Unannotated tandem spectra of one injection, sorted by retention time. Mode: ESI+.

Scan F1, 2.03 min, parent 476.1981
221.0970:8 295.0620:5 297.2086:4 369.0280:31 395.1336:7 413.2506:20 430.7169:5 431.3224:11 434.8737:5 443.2767:9 458.3657:14 459.1752:100 460.2099:3

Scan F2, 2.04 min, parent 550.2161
147.0669:6 149.0447:48 207.0315:7 221.0838:100 225.0429:39 239.0947:48 248.2648:5 281.0506:21 295.1024:25 299.0611:21 369.1222:15 377.4391:6 461.4623:5

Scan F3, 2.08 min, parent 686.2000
223.0960:4 341.0306:11 341.9485:6 343.0237:10 355.0357:10 356.0313:7 357.0323:12 371.1051:13 429.0649:56 430.1552:34 431.0977:100 447.1957:5 605.4683:6 668.3043:5

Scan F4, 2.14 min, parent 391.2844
71.1047:16 113.0532:34 148.9921:100 166.9714:23 261.0095:24 279.1321:96

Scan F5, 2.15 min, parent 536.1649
147.0656:5 149.0448:59 167.0552:11 221.0841:15 223.0633:12 225.0425:4 239.0946:5 281.0511:80 299.0617:100 326.9652:8 341.0179:11 344.9761:23 359.0287:16 415.0365:48

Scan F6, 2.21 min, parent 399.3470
111.0659:5 129.0365:17 255.1295:100 269.2387:4 273.2465:26 299.1755:20 381.2097:10 382.3008:4

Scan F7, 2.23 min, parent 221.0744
111.1304:7 119.0356:7 133.0824:9 149.0760:6 151.0923:16 161.1343:39 162.0634:9 167.1157:10 176.0622:39 177.1010:5 178.1480:12 185.1045:5 193.2081:11 203.1466:100

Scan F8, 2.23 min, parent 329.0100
98.9842:100 174.9919:22 176.9886:11

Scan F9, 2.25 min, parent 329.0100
174.9496:14 177.0220:3 187.0830:4 209.1354:3 250.9134:43 252.8934:100 311.1695:6

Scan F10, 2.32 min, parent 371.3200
111.0403:5 128.9813:33 146.9881:25 194.9776:11 241.1508:37 259.2330:100 283.0999:4 311.1096:6 328.0845:3 328.9851:25 329.9666:7 353.0447:10 354.0565:5 355.0692:25

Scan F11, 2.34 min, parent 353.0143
95.1182:9 109.1051:15 123.0389:15 137.0943:11 191.1148:22 287.3302:11 290.0958:13 307.1371:19 308.1584:8 311.8884:12 316.3405:9 317.3451:9 335.2665:100 336.1749:9

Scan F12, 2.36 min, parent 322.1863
192.0190:4 241.1841:7 246.9640:3 259.0978:4 277.0337:100 277.9209:6 286.0522:6 287.2512:4 304.1794:12 305.1358:17

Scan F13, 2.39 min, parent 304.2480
113.0706:9 185.1355:9 232.9343:18 240.2774:8 241.2013:32 245.2387:10 259.2083:32 260.0675:10 262.8469:14 276.1845:16 286.1092:22 287.2009:100 288.0334:10 302.0793:7

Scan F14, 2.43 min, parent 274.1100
98.9754:6 201.0166:7 203.0323:100 214.0845:7

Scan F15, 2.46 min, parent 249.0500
159.0224:13 173.0129:3 187.0174:4 189.0331:4 203.0119:23 205.0276:100 206.0293:5

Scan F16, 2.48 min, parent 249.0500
161.0960:5 173.1709:4 176.0982:5 203.0804:5 204.9940:100 205.8733:12 231.2404:13

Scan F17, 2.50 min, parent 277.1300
137.0419:12 156.9879:9 191.0653:15 203.1231:100 204.9496:11 206.0236:40 217.2007:11 231.2093:19 233.1385:27 234.1543:21 235.0755:12 236.0375:10 259.1159:62 260.1769:16

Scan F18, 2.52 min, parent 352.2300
99.0983:14 101.0343:15 113.0564:26 123.1117:13 137.0791:15 141.1313:16 255.0830:32 271.1608:23 278.2926:15 279.1143:24 289.1917:100 307.1826:25 334.2928:99 335.3279:29

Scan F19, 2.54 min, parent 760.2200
281.0659:53 282.0861:26 283.0367:47 341.0960:15 342.0567:13 371.1590:14 429.1859:15 430.1603:21 431.1445:44 503.1996:30 504.2463:14 505.0964:100 575.5605:16 741.2345:17

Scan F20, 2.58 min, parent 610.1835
149.0448:17 167.0551:4 221.0840:27 239.0947:13 266.9986:4 281.0511:15 285.0096:30 299.0617:17 344.9751:5 355.0696:100 400.9846:13 415.0374:8 418.9945:6 425.3248:5

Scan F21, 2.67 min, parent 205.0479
116.1161:4 145.0286:100 146.0827:29 159.0823:4 160.1487:14 161.1204:14 163.8650:95 173.0225:18 177.0400:12 186.9736:55 188.0607:57

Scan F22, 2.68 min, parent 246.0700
130.0652:4 158.0221:11 186.0531:14 201.0165:19 203.0322:100

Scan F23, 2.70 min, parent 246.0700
139.1621:7 149.1041:4 167.9772:8 176.1020:7 182.0701:5 186.0842:6 200.1841:12 203.0208:100 204.1078:8 211.2196:5 214.0868:9 218.1775:12 228.2346:36 229.1188:15

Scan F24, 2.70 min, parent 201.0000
114.1149:5 115.9801:7 118.9674:12 133.9904:6 142.0034:18 155.0337:13 156.0653:7 157.0267:42 159.0059:11 159.9699:100 160.0134:12 177.9803:30 184.0603:13 185.0328:5

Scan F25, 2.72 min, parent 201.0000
113.0437:4 114.0419:8 119.0656:3 126.9656:9 141.1316:6 155.0015:8 157.1721:6 158.1017:4 159.8711:100 173.1355:6 183.0904:21 183.9276:11

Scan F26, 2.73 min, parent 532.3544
319.1087:4 375.1719:100 431.2343:78 487.2966:28 532.3540:5

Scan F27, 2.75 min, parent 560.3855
123.0553:9 259.2294:9 403.4619:13 431.2541:15 459.2875:9 462.3539:14 479.5155:26 485.2957:9 487.4654:100 497.4540:37 515.3703:49 530.2900:10 542.4039:94 543.3893:12

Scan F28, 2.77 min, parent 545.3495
284.2779:19 326.2720:13 464.1365:17 482.5161:53 483.5031:16 487.4329:15 489.4861:27 492.1819:12 499.1978:22 500.3082:100 513.3115:14 527.3693:67 528.3544:17 536.9702:13

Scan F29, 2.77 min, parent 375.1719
263.0467:50 319.1094:100 375.1721:54

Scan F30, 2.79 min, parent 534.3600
321.1131:3 373.1426:3 375.1699:24 376.1752:81 377.1783:100 431.2293:5 432.2373:48 433.2408:91 489.3034:38 534.3652:7

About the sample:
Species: Mus musculus
Mass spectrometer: LTQ Orbitrap Velos
Preparation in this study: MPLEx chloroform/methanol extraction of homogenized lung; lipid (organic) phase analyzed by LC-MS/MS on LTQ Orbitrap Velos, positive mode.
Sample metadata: method: lipidomics LC-MS/MS positive mode, LTQ Orbitrap Velos; material: lung; time: 1 days
Dataset: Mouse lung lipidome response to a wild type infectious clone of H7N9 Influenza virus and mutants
